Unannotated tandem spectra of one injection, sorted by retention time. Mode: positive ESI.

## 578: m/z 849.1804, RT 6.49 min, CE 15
strong (>30%): 845.5487 832.6149 829.7526 825.4965 825.4507 822.2004 819.5927 817.4540 809.8590 805.7132 795.7853 788.4976 768.0859 758.7867 758.7616 708.2202 607.0969 391.1484 213.0931 120.0792 110.0719 84.0825

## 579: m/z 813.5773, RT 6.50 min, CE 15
strong (>30%): 808.8290 800.4144 792.6370 789.7822 781.1000 771.8862 768.5374 740.1004 739.6556 726.1095 669.7623 462.7378 349.7963 213.9718 184.0765 167.0791 136.0773 120.0839 120.0800 119.0493 110.0710 86.0972

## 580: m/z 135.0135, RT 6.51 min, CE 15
strong (>30%): 135.0123 96.9602 94.9619
medium (5-30%): 55.9344

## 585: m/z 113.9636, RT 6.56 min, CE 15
strong (>30%): 90.5118

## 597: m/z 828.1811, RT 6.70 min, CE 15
strong (>30%): 770.4891 769.4667 749.0138 742.5619 727.3524 683.3712 646.4891 645.4906 645.4778 184.0738
medium (5-30%): 806.3837 801.8272 771.4808 664.8820 659.3187 623.4865 619.2097 618.7964 598.5607 570.2081 240.1358 218.1053

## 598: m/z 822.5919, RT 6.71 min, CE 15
strong (>30%): 814.2828 812.2849 811.9884 800.4033 788.7755 787.2775 775.3609 759.0662 747.8944 737.3419 733.3398 727.0813 715.7786 712.7997 702.4595 640.1588 450.2701 341.2249 248.2746 142.1231 130.0504 84.0435

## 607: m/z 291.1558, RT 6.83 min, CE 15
strong (>30%): 291.1519 187.2354 166.9953
medium (5-30%): 269.9314 267.2048 233.1485 216.8311 214.1202 212.8461 193.1259 172.0811 167.0377 162.8592 146.0063 145.0835 143.9865 139.9878 134.0984 132.8999 121.0298 119.0156 84.9590

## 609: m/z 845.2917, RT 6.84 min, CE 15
strong (>30%): 832.8943 819.4600 812.4232 795.3848 778.6703 739.2783 726.0367 680.3513 664.0022 662.7415 658.3384 654.1676 610.7981 555.2455 505.7248 503.2594 446.2016 187.1478 184.0712 110.0696 91.0529 84.0438

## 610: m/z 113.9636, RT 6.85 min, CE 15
strong (>30%): 110.9888

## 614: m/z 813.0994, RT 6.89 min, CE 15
strong (>30%): 795.9103 477.5449 244.0409 184.0722
medium (5-30%): 811.5328 788.9338 780.7272 777.6106 759.3576 730.8639 729.7653 579.6244 495.7528 487.4862 349.6655 293.1385 258.1620 182.1284 182.0903 115.0873 110.0704 86.0975

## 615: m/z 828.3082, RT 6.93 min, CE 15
strong (>30%): 790.7619 769.4787 752.0375 746.6286 646.4846 645.4839 120.0800
medium (5-30%): 811.4600 801.9932 778.1591 770.4601 769.4625 750.3834 709.3696 646.0735 566.7429 541.0314 528.9761 251.1470 203.1283 159.0908 90.9743

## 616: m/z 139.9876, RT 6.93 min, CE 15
strong (>30%): 123.0532

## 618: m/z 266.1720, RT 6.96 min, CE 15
strong (>30%): 244.8021 123.8653 114.8619 92.1219 73.9369 68.0730 68.0507
medium (5-30%): 266.1735 230.2450 228.2742 224.8715 198.7983 179.1353 167.2156 156.8876 88.0048 82.9819 77.0975 73.9483 71.0735 61.9758 58.0056

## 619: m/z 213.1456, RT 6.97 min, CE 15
strong (>30%): 213.1459 149.9072 140.0507 126.0139 103.0611 96.9618 96.9318 92.9001
medium (5-30%): 154.0743 105.1439 103.9598

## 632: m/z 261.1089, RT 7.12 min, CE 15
strong (>30%): 261.1114 242.1646 237.9903 221.9136 220.9145 181.1098 178.9472 177.1029 174.0777 166.9849 164.1145 142.0660 136.9300 136.0211 134.8929 133.9014 132.9054 128.0609 115.9622 109.9806 103.9814
medium (5-30%): 151.9234

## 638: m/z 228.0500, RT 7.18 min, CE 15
strong (>30%): 214.1335 212.1021 211.0728 198.0898 173.1363 173.0963 172.1033 165.0638 164.9061 154.0715 150.9111 147.0221 145.0886 144.0821 140.0472 132.0803 130.0659 100.9583 96.9947

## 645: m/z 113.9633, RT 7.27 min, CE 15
strong (>30%): 68.5891

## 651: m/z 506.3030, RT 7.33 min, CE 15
strong (>30%): 506.3038
medium (5-30%): 413.9188 100.1389
weak (<5%): 490.2697 478.4345 477.1974 451.6961 451.3619 444.9389 403.8582 393.0303 357.8246 353.0368 346.1170 345.7897 316.0828 252.1087 224.0935 195.1017 173.0968 125.0006 104.1066

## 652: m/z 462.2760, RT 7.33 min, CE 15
strong (>30%): 462.2757
medium (5-30%): 430.2258 423.7270 389.1605 359.1986 341.1961 334.1042 270.3054 261.1099 206.8215 147.1202
weak (<5%): 440.7949 425.1537 410.3324 379.7887 357.2089 319.2370 284.2298 273.7473 271.2069 258.9001 238.7748

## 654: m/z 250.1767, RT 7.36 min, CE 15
strong (>30%): 220.9937 219.2019 190.9338 169.9879 168.9091 167.9177 167.0739 158.8336 149.9062 144.8208 138.9811 132.9014 132.0400 120.1443 76.9499 59.9826 56.0381
medium (5-30%): 223.9690 195.1358 151.9224 100.9317 82.0314

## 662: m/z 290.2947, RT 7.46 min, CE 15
strong (>30%): 233.2266
medium (5-30%): 290.2952 236.1203 233.2065 233.1373 203.0623 201.0480 195.0152 183.0320 177.9801 145.0898 108.0878 107.0870 106.0854 88.0751 70.0650
weak (<5%): 257.8357 257.0324 228.9615 225.0594 223.1104 214.0562

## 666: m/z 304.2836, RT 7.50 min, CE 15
strong (>30%): 304.2826 279.9701 265.1099 263.0628 262.0536 256.2656 249.8825 217.7750 216.9357 209.8748 204.9511 195.1302 167.9934 158.0756 135.9039 127.0001 118.0861 83.8658 83.0378 72.0886 70.9796 51.0398

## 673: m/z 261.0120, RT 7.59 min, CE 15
strong (>30%): 259.0043 250.7817 222.8680 220.1278 215.0791 206.0051 203.0811 200.1463 186.1975 179.9386 178.9222 173.9864 156.0824 153.0316 147.1176 122.0619 93.0409 88.0222 81.0703 79.0530 77.0377 74.0972

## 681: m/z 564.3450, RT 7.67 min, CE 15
strong (>30%): 564.3437
medium (5-30%): 184.0741
weak (<5%): 557.5067 544.3134 541.3185 486.8946 486.7599 477.3039 447.9879 430.8578 423.2340 404.1343 353.2010 347.7186 313.9987 243.1243 237.0810 200.1036 133.0255 125.0006 124.9048 86.0954

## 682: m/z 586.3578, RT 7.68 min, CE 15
strong (>30%): 586.3606
medium (5-30%): 184.0706
weak (<5%): 568.3265 565.3397 556.7775 553.3196 533.7828 507.2021 507.1642 477.2998 453.1296 450.6828 439.8960 434.7541 425.2801 404.2049 380.1447 364.1679 356.2197 329.1921 270.1245 185.0751

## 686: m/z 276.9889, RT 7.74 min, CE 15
strong (>30%): 201.0470 173.0487 156.8917 149.9051 88.0211
medium (5-30%): 241.0927 219.0573 214.9108 202.0560 202.0499 195.9119 192.1367 169.9942 164.0773 157.9673 136.0737 133.9111 133.0820 128.0644 123.0676 90.0176 89.0218

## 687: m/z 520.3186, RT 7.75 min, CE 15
strong (>30%): 520.3135
medium (5-30%): 506.3780 487.1693 478.1577 469.7439 469.2847 465.2374 451.7693 414.7482 405.2467 395.0468 337.2709 320.8626 319.1861 306.1685 275.7802 269.8354 269.1040 263.7995 214.0146 184.0753 180.8910

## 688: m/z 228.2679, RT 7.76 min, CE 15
strong (>30%): 228.2658 214.1228 212.1007 209.0445 199.0509 193.2195 189.1135 169.1219 159.0154 156.0672 153.0202 149.0802 136.1130 132.0533 119.0854 101.9656 95.0874
medium (5-30%): 225.7888 173.0507 146.8949 145.0186 97.0994

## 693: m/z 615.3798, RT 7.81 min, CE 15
strong (>30%): 615.3771
weak (<5%): 613.6927 609.8383 597.0148 594.3333 588.6779 580.3483 577.8130 558.1744 557.1641 557.1507 550.5176 533.6316 526.5146 503.6548 499.3309 498.3951 498.1553 458.9109 387.8421 276.3178 172.0836

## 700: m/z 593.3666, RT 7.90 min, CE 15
strong (>30%): 593.3652
medium (5-30%): 590.7683 583.2988 580.6340 580.5843 574.0159 572.3340 569.6841 533.2006 518.6758 518.6210 412.8228 411.7164 404.4072 359.4255 359.2140 299.0299 261.1274 227.1421 225.0439 220.2106 88.8811

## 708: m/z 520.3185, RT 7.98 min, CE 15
strong (>30%): 520.3181
weak (<5%): 501.3229 495.4490 484.4864 480.8036 472.1500 441.1012 421.1257 405.2439 403.3596 347.8033 330.1047 309.3392 284.9493 275.9691 270.0564 251.2188 102.9932 89.0601 83.1104 55.9377 50.0780

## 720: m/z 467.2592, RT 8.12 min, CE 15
strong (>30%): 467.2595
medium (5-30%): 184.0731 125.0000
weak (<5%): 403.3756 386.0293 257.1786 190.7916 86.0968

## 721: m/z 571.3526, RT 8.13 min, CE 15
strong (>30%): 571.3529
weak (<5%): 503.9247

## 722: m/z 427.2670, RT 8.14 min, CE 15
strong (>30%): 405.9105 399.2742 371.2500 369.9363 322.3725 311.0589 285.9866 275.1588 268.9442 262.8379 201.1096 191.0186 186.1231 171.1031 156.9823 129.0919 125.0947 109.0649 107.0855 105.0732 72.0434 69.0676

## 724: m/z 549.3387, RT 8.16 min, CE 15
strong (>30%): 549.3394
weak (<5%): 549.7213 549.6785 549.6639 549.6516 549.5504 548.9858

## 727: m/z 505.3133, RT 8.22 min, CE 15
strong (>30%): 505.3131
weak (<5%): 505.7553 505.7320 505.6811 505.5547 504.8124

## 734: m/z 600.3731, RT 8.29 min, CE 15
strong (>30%): 600.3732
weak (<5%): 599.3528

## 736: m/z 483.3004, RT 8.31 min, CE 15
strong (>30%): 483.3006
weak (<5%): 481.1586 476.3751 455.3135 448.6856 421.3030 420.6660 357.6721 345.2047 166.0548

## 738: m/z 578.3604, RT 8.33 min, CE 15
strong (>30%): 578.3596
weak (<5%): 121.8454

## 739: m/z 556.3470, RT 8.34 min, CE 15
strong (>30%): 556.3464
weak (<5%): 193.1624

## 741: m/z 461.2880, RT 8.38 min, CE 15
strong (>30%): 461.2873
weak (<5%): 450.2717 442.2127 436.8212 433.2609 426.2476 419.2229 417.7217 400.1413 377.0945 367.4308 343.7725 329.2023 250.8509 217.0379 201.1089 188.0145 170.9469 135.1187 97.0270 82.0645 75.0338

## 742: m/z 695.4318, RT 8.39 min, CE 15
strong (>30%): 695.4329
medium (5-30%): 695.7600
weak (<5%): 695.7978 694.4327

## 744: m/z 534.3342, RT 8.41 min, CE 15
strong (>30%): 534.3343
weak (<5%): 475.2394

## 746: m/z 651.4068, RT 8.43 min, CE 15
strong (>30%): 651.4067
weak (<5%): 651.7376

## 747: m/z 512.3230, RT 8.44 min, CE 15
strong (>30%): 512.3214
medium (5-30%): 457.2299
weak (<5%): 311.2571 104.1066

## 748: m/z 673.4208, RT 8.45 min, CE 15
strong (>30%): 673.4193
weak (<5%): 607.8799

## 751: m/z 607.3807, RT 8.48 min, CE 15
strong (>30%): 607.3805
weak (<5%): 607.7086

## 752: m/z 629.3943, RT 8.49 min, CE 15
strong (>30%): 629.3933
weak (<5%): 70.0683

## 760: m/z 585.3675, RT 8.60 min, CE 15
strong (>30%): 585.3672
weak (<5%): 399.3374

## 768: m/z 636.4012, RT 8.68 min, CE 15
strong (>30%): 636.4010
medium (5-30%): 636.7260
weak (<5%): 636.3612 635.4304

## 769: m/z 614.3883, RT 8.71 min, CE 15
strong (>30%): 614.3885
weak (<5%): 614.6717

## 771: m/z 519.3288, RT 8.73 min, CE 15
strong (>30%): 519.3293
medium (5-30%): 184.0730 104.1063
weak (<5%): 502.3344 502.3192 460.2476 459.2500 313.2737 185.0784 125.0001 86.0970

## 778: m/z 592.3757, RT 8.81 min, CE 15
strong (>30%): 592.3759
medium (5-30%): 592.6997
weak (<5%): 591.3600

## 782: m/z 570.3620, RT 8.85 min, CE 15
strong (>30%): 570.3622
weak (<5%): 511.2654 510.2686 510.2579 184.0731 89.0594

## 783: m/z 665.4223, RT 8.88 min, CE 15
strong (>30%): 665.4230
weak (<5%): 665.7468 665.3000 664.9103 664.4135

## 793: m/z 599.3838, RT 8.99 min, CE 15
strong (>30%): 599.3839
weak (<5%): 598.9635 598.7701 598.3720 598.0369

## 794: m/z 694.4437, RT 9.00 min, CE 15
strong (>30%): 694.4428
weak (<5%): 694.8177 694.7632 694.7528 693.4312

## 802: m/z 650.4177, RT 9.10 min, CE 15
strong (>30%): 650.4181
weak (<5%): 650.7363 649.4078

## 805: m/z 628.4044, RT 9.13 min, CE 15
strong (>30%): 628.4044
weak (<5%): 627.3911

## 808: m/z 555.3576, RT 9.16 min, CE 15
strong (>30%): 555.3577
weak (<5%): 533.9950 523.3921 516.9557 283.2625 254.2855

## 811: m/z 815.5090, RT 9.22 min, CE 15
strong (>30%): 815.5096
weak (<5%): 729.4008 184.0730

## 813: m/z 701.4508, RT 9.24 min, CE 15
strong (>30%): 701.4501 184.0734
weak (<5%): 185.0763 125.0002 86.0970

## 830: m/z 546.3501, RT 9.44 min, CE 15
strong (>30%): 546.3489 488.2814 487.2773 341.3037
medium (5-30%): 342.3067 184.0734 146.9811 104.1068

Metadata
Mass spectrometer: Waters SYNAPT G2-S
